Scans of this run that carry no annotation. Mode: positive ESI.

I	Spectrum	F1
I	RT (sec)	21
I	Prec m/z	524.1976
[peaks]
[182.0811, 999]  [165.0544, 865]
[136.0754, 715]  [183.0848, 115]
[123.0437, 112]  [166.0577, 100]
[147.0435, 90]  [137.0783, 62]
[119.0490, 48]

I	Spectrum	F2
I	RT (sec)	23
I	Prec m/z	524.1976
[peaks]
[165.0547, 999]  [182.0813, 939]
[136.0755, 716]  [123.0430, 126]
[183.0836, 120]  [166.0569, 88]
[137.0788, 70]  [147.0422, 69]
[119.0495, 40]

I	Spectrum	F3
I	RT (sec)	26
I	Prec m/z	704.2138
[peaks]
[365.1059, 999]  [362.0988, 323]
[281.0703, 305]  [366.1087, 103]
[145.0498, 98]  [272.0664, 95]
[203.0537, 93]  [163.0591, 79]
[200.0448, 78]  [191.0410, 55]
[209.0496, 53]  [185.0423, 35]
[363.0981, 35]  [127.0384, 29]
[360.1512, 24]  [441.0957, 23]
[282.0756, 22]

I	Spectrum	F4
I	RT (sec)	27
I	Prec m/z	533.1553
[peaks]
[281.0693, 999]  [200.0440, 868]
[191.0387, 711]  [362.0978, 369]
[209.0494, 367]  [279.0372, 303]
[399.0832, 232]  [272.0621, 203]
[441.0934, 181]  [182.0322, 166]
[219.0154, 144]  [261.0297, 144]
[145.0494, 143]  [321.0484, 131]
[249.0293, 108]  [297.0525, 86]
[291.0424, 82]  [263.0604, 75]

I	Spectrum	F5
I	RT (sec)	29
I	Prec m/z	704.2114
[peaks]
[365.1047, 999]  [362.0981, 152]
[366.1089, 133]  [281.0707, 130]
[203.0545, 80]  [200.0442, 51]
[367.1084, 36]  [163.0595, 33]
[185.0410, 27]  [282.0688, 27]
[145.0532, 24]  [363.1005, 22]
[191.0407, 22]  [272.0611, 21]

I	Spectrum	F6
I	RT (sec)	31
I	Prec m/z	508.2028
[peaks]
[166.0864, 999]  [120.0807, 922]
[167.0897, 120]  [121.0829, 101]
[149.0590, 59]  [131.0502, 31]
[103.0547, 27]

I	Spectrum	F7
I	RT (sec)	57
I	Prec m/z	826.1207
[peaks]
[622.0289, 999]  [188.0711, 300]
[205.0966, 187]  [623.0326, 134]
[624.0359, 45]  [203.0536, 43]
[644.0175, 37]  [206.0970, 23]

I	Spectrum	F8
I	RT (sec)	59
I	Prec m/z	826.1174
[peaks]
[622.0280, 999]  [188.0707, 349]
[205.0981, 175]  [623.0340, 169]
[203.0510, 92]  [189.0747, 50]
[621.9325, 39]  [624.0464, 32]

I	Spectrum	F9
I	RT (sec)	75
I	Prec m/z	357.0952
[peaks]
[130.0652, 999]  [131.0679, 150]
[268.0487, 96]  [237.0283, 37]
[142.9994, 36]

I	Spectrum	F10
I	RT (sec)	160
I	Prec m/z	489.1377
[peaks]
[130.0647, 999]  [172.0759, 188]
[360.1058, 140]  [131.0669, 127]
[176.0707, 116]  [338.1223, 86]
[317.0857, 82]  [394.0853, 75]
[226.0871, 51]  [173.0826, 49]
[423.1196, 44]  [316.0521, 40]
[489.1432, 35]  [262.1032, 35]
[144.0829, 34]  [244.0982, 32]
[255.0391, 31]  [306.0646, 31]

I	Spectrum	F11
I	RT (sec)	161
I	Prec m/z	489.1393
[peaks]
[130.0650, 999]  [172.0765, 220]
[176.0719, 137]  [131.0690, 128]
[360.1049, 127]  [394.0814, 89]
[244.0977, 74]  [226.0859, 71]
[316.0466, 64]  [264.0637, 49]
[338.1217, 47]  [357.0971, 45]
[317.0858, 41]  [320.1140, 41]
[268.0523, 39]  [255.0398, 37]
[173.0796, 37]  [380.1302, 33]

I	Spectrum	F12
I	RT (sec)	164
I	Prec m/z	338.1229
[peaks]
[130.0652, 999]  [146.0600, 691]
[131.0657, 164]  [177.0529, 135]
[145.0295, 54]

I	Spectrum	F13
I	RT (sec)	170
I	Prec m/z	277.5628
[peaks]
[130.0658, 999]  [255.0384, 332]
[146.0602, 260]  [131.0696, 167]
[266.0325, 164]  [143.0020, 144]
[237.0281, 144]  [110.9751, 135]
[219.0181, 116]  [161.0120, 81]
[248.0254, 77]  [170.9937, 75]
[176.0655, 72]  [220.0256, 70]
[158.9899, 66]  [206.0501, 66]
[268.0448, 66]  [250.0371, 62]

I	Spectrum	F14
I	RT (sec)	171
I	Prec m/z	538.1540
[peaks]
[376.1006, 999]  [538.1528, 353]
[377.1050, 208]  [358.0922, 41]

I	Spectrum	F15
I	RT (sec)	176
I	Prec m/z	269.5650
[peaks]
[130.0653, 999]  [146.9952, 165]
[98.9774, 143]  [232.0288, 119]
[176.0692, 118]  [110.9755, 100]
[189.0111, 99]  [237.0303, 97]
[131.0682, 97]  [128.9866, 90]
[201.0084, 86]  [188.0364, 85]
[170.9937, 85]  [165.0078, 61]
[250.0341, 57]  [268.0487, 56]
[116.9853, 54]  [238.0285, 54]

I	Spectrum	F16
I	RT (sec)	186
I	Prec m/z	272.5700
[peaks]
[130.0644, 999]  [176.0720, 305]
[268.0469, 145]  [206.0479, 139]
[132.0806, 122]  [98.9782, 116]
[219.0167, 86]  [113.0191, 83]
[110.9734, 79]  [144.9807, 76]
[146.9975, 73]  [177.0102, 69]
[134.9988, 65]  [131.0698, 64]
[250.0375, 61]  [180.9987, 59]
[149.0135, 57]  [128.9818, 56]

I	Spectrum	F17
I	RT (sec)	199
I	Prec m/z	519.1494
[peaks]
[360.1057, 999]  [130.0646, 463]
[203.0529, 281]  [176.0708, 208]
[342.0953, 167]  [361.1105, 126]
[145.0499, 117]  [320.1131, 111]
[131.0688, 77]  [185.0423, 56]
[348.0890, 54]  [207.0677, 50]
[127.0380, 41]  [376.0708, 35]
[177.0739, 34]  [339.0849, 34]
[270.0646, 33]  [346.0576, 32]

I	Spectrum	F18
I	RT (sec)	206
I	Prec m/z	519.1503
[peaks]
[360.1051, 999]  [130.0649, 587]
[320.1124, 167]  [172.0759, 158]
[292.1184, 139]  [361.1083, 134]
[176.0710, 103]  [316.0486, 85]
[357.0959, 84]  [127.0384, 64]
[131.0685, 62]  [203.0527, 60]
[302.1037, 52]  [292.0518, 47]
[274.0373, 41]  [418.0797, 40]
[270.0665, 38]  [145.0491, 37]

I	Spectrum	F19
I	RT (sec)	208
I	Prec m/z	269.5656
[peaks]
[130.0650, 999]  [131.0682, 120]
[128.9856, 114]  [98.9763, 107]
[146.9970, 101]  [189.0064, 84]
[110.9745, 84]  [234.0446, 69]
[268.0500, 60]  [116.9867, 59]
[170.9957, 52]  [264.0556, 50]
[201.0062, 48]  [158.9946, 44]
[165.0073, 36]  [216.0323, 36]
[224.0557, 32]  [246.0412, 32]

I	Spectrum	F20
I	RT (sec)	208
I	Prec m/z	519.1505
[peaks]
[360.1058, 999]  [130.0655, 399]
[342.0958, 104]  [320.1130, 101]
[176.0711, 94]  [361.1080, 90]
[172.0762, 87]  [203.0536, 85]
[292.1179, 77]  [316.0501, 55]
[292.0471, 41]  [127.0384, 39]
[131.0693, 37]  [418.0835, 35]
[321.1154, 34]  [334.0586, 28]
[357.0988, 26]  [218.0805, 26]

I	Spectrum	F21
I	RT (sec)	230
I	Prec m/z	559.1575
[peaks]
[162.0549, 999]  [190.0502, 342]
[208.0596, 131]  [163.0583, 108]
[334.0927, 50]  [191.0545, 44]
[209.0605, 27]  [192.0573, 25]
[109.0251, 24]  [262.0728, 23]
[270.0775, 23]  [207.0652, 22]
[316.0823, 21]

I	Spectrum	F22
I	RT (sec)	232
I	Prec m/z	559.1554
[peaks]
[162.0549, 999]  [190.0487, 301]
[208.0610, 184]  [163.0576, 135]
[316.0822, 30]  [209.0656, 29]
[262.0654, 28]  [191.0530, 26]
[109.0255, 25]  [334.0948, 21]
[270.0780, 21]

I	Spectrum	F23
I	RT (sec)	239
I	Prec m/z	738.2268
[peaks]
[207.0644, 999]  [162.0537, 265]
[190.0505, 180]  [208.0641, 157]
[175.0373, 127]  [369.1205, 90]
[351.1107, 71]  [317.0720, 54]
[147.0305, 50]

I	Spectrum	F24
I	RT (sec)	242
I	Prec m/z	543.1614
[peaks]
[146.0601, 999]  [174.0556, 353]
[162.0532, 156]  [192.0662, 143]
[147.0640, 94]  [109.0298, 86]
[208.0620, 64]  [323.0912, 56]
[246.0771, 40]  [300.0844, 39]
[193.0694, 33]  [190.0492, 32]
[209.0717, 30]  [147.0402, 29]

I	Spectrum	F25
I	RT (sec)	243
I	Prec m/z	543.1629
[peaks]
[146.0595, 999]  [174.0553, 308]
[162.0540, 199]  [192.0670, 170]
[147.0620, 127]  [190.0502, 77]
[208.0661, 56]  [355.1165, 51]
[207.0697, 50]  [127.0396, 45]
[175.0400, 43]  [323.0864, 39]

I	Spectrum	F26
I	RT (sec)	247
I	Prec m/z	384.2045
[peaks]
[205.1308, 999]  [183.1493, 368]
[156.1387, 209]  [178.1202, 167]
[184.1525, 57]  [206.1348, 55]
[72.0823, 33]  [157.1414, 24]
[179.1225, 22]  [196.1309, 21]

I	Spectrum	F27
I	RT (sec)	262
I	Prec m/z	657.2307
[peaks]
[130.0650, 999]  [177.0550, 187]
[131.0703, 150]  [172.0767, 61]
[274.1054, 59]  [207.0665, 52]
[144.0787, 49]  [385.0501, 45]
[333.0518, 40]

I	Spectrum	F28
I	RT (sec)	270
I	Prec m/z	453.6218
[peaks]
[207.0651, 999]  [175.0404, 579]
[292.0500, 181]  [147.0443, 177]
[208.0676, 158]  [268.0491, 158]
[358.0571, 158]  [130.0649, 115]
[119.0487, 111]  [304.0482, 89]
[274.0380, 74]  [394.0753, 60]
[219.0217, 54]  [330.0670, 53]
[256.0298, 52]  [250.0434, 52]
[237.0261, 44]  [176.0442, 43]

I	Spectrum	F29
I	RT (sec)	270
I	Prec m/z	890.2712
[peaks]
[890.2707, 999]  [728.2174, 663]
[729.2198, 276]  [207.0658, 259]
[710.2041, 108]  [208.0673, 90]
[726.2036, 67]  [725.2111, 51]
[730.2223, 50]  [711.2147, 41]
[716.1971, 39]  [716.7081, 36]
[373.0910, 34]  [712.2180, 30]
[725.7271, 30]  [209.0728, 29]
[806.2195, 27]  [725.6910, 26]

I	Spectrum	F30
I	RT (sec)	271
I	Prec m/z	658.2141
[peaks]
[130.0651, 999]  [177.0544, 843]
[172.0756, 132]  [292.1146, 91]
[145.0302, 65]  [321.0988, 64]
[178.0576, 61]  [338.1219, 58]
[274.1031, 52]

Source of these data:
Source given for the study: food metagenome
Mass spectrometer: maXis
Study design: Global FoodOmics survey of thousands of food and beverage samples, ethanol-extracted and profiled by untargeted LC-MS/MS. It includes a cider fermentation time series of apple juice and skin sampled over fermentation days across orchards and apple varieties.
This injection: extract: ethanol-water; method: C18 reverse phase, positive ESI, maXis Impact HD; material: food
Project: GFOP - Food - Plate1-26;28
